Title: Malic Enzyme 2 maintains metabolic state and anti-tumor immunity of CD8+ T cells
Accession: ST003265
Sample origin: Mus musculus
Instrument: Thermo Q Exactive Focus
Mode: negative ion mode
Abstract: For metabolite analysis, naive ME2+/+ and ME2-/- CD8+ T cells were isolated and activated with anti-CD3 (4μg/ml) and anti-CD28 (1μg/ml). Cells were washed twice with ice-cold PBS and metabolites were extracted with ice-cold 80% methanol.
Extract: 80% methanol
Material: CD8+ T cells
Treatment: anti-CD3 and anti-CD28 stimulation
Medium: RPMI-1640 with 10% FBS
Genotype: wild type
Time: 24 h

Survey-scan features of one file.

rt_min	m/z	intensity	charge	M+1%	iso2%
0.15	94.981	9.8e6	-	-	-
0.15	119.017	5.3e6	-	-	-
0.24	76.970	2.4e6	-	-	-
0.29	94.981	9.7e6	-	-	-
0.41	94.981	9.1e6	-	-	-
0.47	119.017	4.7e6	1	4	-
0.61	119.017	4.4e6	-	-	-
0.72	94.981	9.0e6	-	-	-
0.81	94.981	7.0e6	-	-	-
0.84	94.981	8.7e6	-	-	-
1.06	94.981	8.5e6	-	-	-
1.15	119.017	3.9e6	-	-	-
1.24	119.017	3.7e6	-	-	-
1.31	94.981	7.6e6	-	-	-
1.37	119.017	3.9e6	-	-	-
1.44	94.981	7.6e6	-	-	-
1.46	119.017	3.9e6	-	-	-
1.64	94.981	7.3e6	-	-	-
1.72	119.017	3.5e6	-	-	-
1.87	94.981	7.0e6	-	-	-
1.87	119.017	3.8e6	-	-	-
1.97	94.981	7.3e6	-	-	-
1.97	146.966	2.5e6	-	-	-
2.03	119.017	3.6e6	-	-	-
2.06	293.180	1.6e7	1	14	5
2.07	265.148	1.4e8	1	13	4
2.09	325.185	5.3e7	1	19	4
2.09	339.201	2.6e7	1	19	4
2.10	311.169	7.0e7	1	19	5
2.12	297.154	3.2e7	1	17	4
2.12	114.936	1.1e7	1	8	46
2.16	114.936	3.6e7	1	2	46
2.20	321.175	7.8e6	1	15	-
2.20	94.981	6.7e6	-	-	-
2.23	114.937	3.5e7	-	-	-
2.24	126.905	3.4e6	-	-	-
2.27	116.935	1.2e7	-	-	-
2.29	116.907	8.2e6	1	1	102
2.29	94.981	7.0e6	-	-	-
2.29	119.017	3.7e6	-	-	-
2.29	120.901	3.2e6	-	-	-
2.32	114.936	1.9e7	-	-	-
2.32	371.060	3.3e6	1	20	4
2.38	207.013	7.1e6	1	9	5
2.39	141.017	3.0e6	-	-	-
2.41	491.343	8.7e6	1	27	7
2.42	119.017	3.5e6	-	-	-
2.42	327.234	3.3e6	1	24	-
2.44	331.265	8.7e6	1	21	2
2.46	303.233	8.9e6	1	22	-
2.46	329.249	2.7e6	1	25	-
2.47	305.249	2.8e6	1	26	-
2.49	283.265	1.4e8	1	19	2
2.49	281.249	2.3e7	1	19	6
2.49	333.229	4.8e6	1	15	6
2.49	157.124	3.9e6	1	19	-
2.50	205.160	2.9e7	1	15	-
2.50	279.233	9.6e6	1	19	2
2.50	94.981	5.7e6	-	-	-
2.50	119.017	3.0e6	-	-	-
2.50	219.176	2.7e6	1	15	-
2.50	141.017	2.6e6	-	-	-
2.52	242.177	2.5e7	1	14	-
2.52	118.904	3.2e6	-	-	-
2.53	255.233	2.3e8	1	17	1
2.53	543.297	2.1e7	1	35	7
2.53	141.017	2.9e6	-	-	-
2.53	146.966	2.6e6	-	-	-
2.55	374.246	1.6e7	1	22	3
2.55	253.218	3.7e6	1	16	24
2.55	211.134	3.4e6	1	13	-
2.56	146.966	7.5e6	-	-	-
2.56	241.218	3.3e6	1	21	-
2.58	223.029	6.7e7	1	5	9
2.58	239.060	5.4e7	1	7	10
2.58	224.028	9.4e6	1	6	8
2.58	240.060	8.5e6	1	7	6
2.58	157.124	2.8e6	-	-	-
2.59	227.202	1.8e7	1	15	1
2.59	116.935	4.5e6	-	-	-
2.62	473.219	1.6e7	1	26	5
2.68	199.171	5.1e6	1	14	-
2.70	116.907	2.8e6	-	-	-
2.71	114.936	6.1e6	-	-	-
2.76	353.050	1.5e7	1	20	4
2.79	116.935	3.0e6	-	-	-
2.82	118.904	2.8e6	-	-	-
2.88	157.124	6.9e6	1	11	-
2.90	114.936	5.1e6	-	-	-
2.90	116.907	2.7e6	-	-	-
2.91	126.905	2.8e6	-	-	-
2.93	192.049	2.2e7	1	10	5
2.94	333.092	1.2e7	1	17	5
2.94	289.102	6.0e6	1	16	5
2.96	114.936	4.2e6	-	-	-
2.96	143.108	2.6e6	1	8	-
2.97	498.291	8.9e6	1	27	4
3.02	223.029	3.5e7	-	-	-
3.02	225.026	3.3e6	-	-	-
3.03	840.578	8.6e6	1	50	17
3.03	307.113	7.5e6	1	17	4
3.03	866.593	4.4e6	1	56	30
3.03	864.578	2.8e6	1	57	-
3.05	114.936	4.3e6	-	-	-
3.09	242.177	1.1e7	1	15	-
3.09	436.284	2.9e6	1	22	-
3.09	118.904	2.6e6	-	-	-
3.11	480.311	1.2e7	1	26	4
3.12	582.379	8.9e6	1	31	6
3.12	94.981	6.3e6	-	-	-
3.12	452.279	4.2e6	1	23	-
3.12	580.363	2.9e6	1	31	-
3.14	554.348	1.0e7	1	29	5
3.14	119.017	3.4e6	-	-	-
3.17	141.017	8.1e6	-	-	-
3.23	141.017	7.7e6	-	-	-
3.23	94.981	5.3e6	-	-	-
3.26	114.936	3.4e6	-	-	-
3.28	94.981	5.0e6	-	-	-
3.32	141.017	9.9e6	1	5	-
3.32	146.966	5.0e6	-	-	-
3.32	217.003	3.3e6	1	6	1
3.35	94.981	4.8e6	-	-	-
3.52	209.949	1.3e7	1	0	14
3.52	92.928	4.6e6	-	-	-
3.57	92.928	5.2e6	-	-	-
3.57	94.925	3.9e6	-	-	-
3.58	182.930	2.8e6	1	15	41
3.58	242.177	2.5e6	1	15	-
3.61	94.925	4.6e6	-	-	-
3.63	92.928	6.7e6	-	-	-
3.66	94.925	4.3e6	-	-	-
3.71	92.928	6.5e6	-	-	-
3.95	92.928	5.2e6	-	-	-
4.04	92.928	5.3e6	-	-	-
4.17	92.928	4.6e6	-	-	-
4.24	92.928	4.4e6	-	-	-
4.52	92.928	4.6e6	-	-	-
4.81	70.946	2.8e6	-	-	-
5.11	70.946	3.5e6	-	-	-
5.24	70.946	3.7e6	-	-	-
5.27	142.973	3.3e6	-	-	-
5.30	195.976	3.2e6	-	-	-
5.71	70.946	4.0e6	-	-	-
5.96	70.946	4.1e6	-	-	-
6.12	70.946	4.2e6	-	-	-
6.28	92.928	4.7e6	-	-	-
6.28	70.946	4.6e6	-	-	-
6.42	92.928	4.7e6	-	-	-
6.42	70.946	4.3e6	-	-	-
6.73	142.973	4.2e6	-	-	-
6.74	70.946	4.5e6	-	-	-
6.89	70.946	4.7e6	-	-	-
6.89	72.943	3.7e6	-	-	-
6.97	87.973	2.5e6	-	-	-
7.05	193.979	3.1e6	-	-	-
7.17	195.976	4.1e6	-	-	-
7.24	70.946	4.5e6	-	-	-
7.37	92.928	5.1e6	-	-	-
7.37	70.946	4.6e6	-	-	-
7.37	140.976	4.4e6	-	-	-
7.46	140.976	4.2e6	-	-	-
7.55	70.946	4.4e6	-	-	-
7.61	195.977	3.8e6	-	-	-
7.79	92.928	5.8e6	-	-	-
7.90	558.335	1.1e7	1	29	29
7.90	508.342	5.3e6	1	28	-
7.90	582.379	3.0e6	1	26	-
7.91	556.319	4.4e6	1	27	28
7.93	530.303	1.6e7	1	27	32
7.93	554.348	4.1e6	1	29	5
7.94	480.311	1.2e7	1	26	3
7.94	92.928	6.9e6	-	-	-
8.05	92.928	7.4e6	-	-	-
8.05	94.925	5.1e6	-	-	-
8.05	70.946	3.6e6	-	-	-
8.05	195.976	3.2e6	-	-	-
8.05	142.973	3.1e6	-	-	-
8.08	89.025	5.0e6	-	-	-
8.11	106.041	3.4e6	-	-	-
8.16	89.025	5.4e6	-	-	-
8.20	92.928	7.3e6	-	-	-
8.23	70.946	3.5e6	-	-	-
8.26	89.025	6.3e6	-	-	-
8.32	92.928	7.1e6	-	-	-
8.34	94.925	4.9e6	-	-	-
8.36	92.928	7.2e6	-	-	-
8.37	89.025	8.1e6	-	-	-
8.40	182.930	5.0e6	-	-	-
8.42	209.950	2.6e7	-	-	-
8.42	184.928	5.9e6	-	-	-
8.46	89.025	9.0e6	-	-	-
8.49	89.025	8.5e6	-	-	-
8.54	112.986	2.7e6	-	-	-
8.59	114.936	2.5e6	-	-	-
8.65	89.024	8.8e6	-	-	-
8.68	89.025	9.3e6	-	-	-
8.74	89.025	1.1e7	-	-	-
8.79	112.986	3.2e6	-	-	-
8.80	89.025	1.1e7	-	-	-
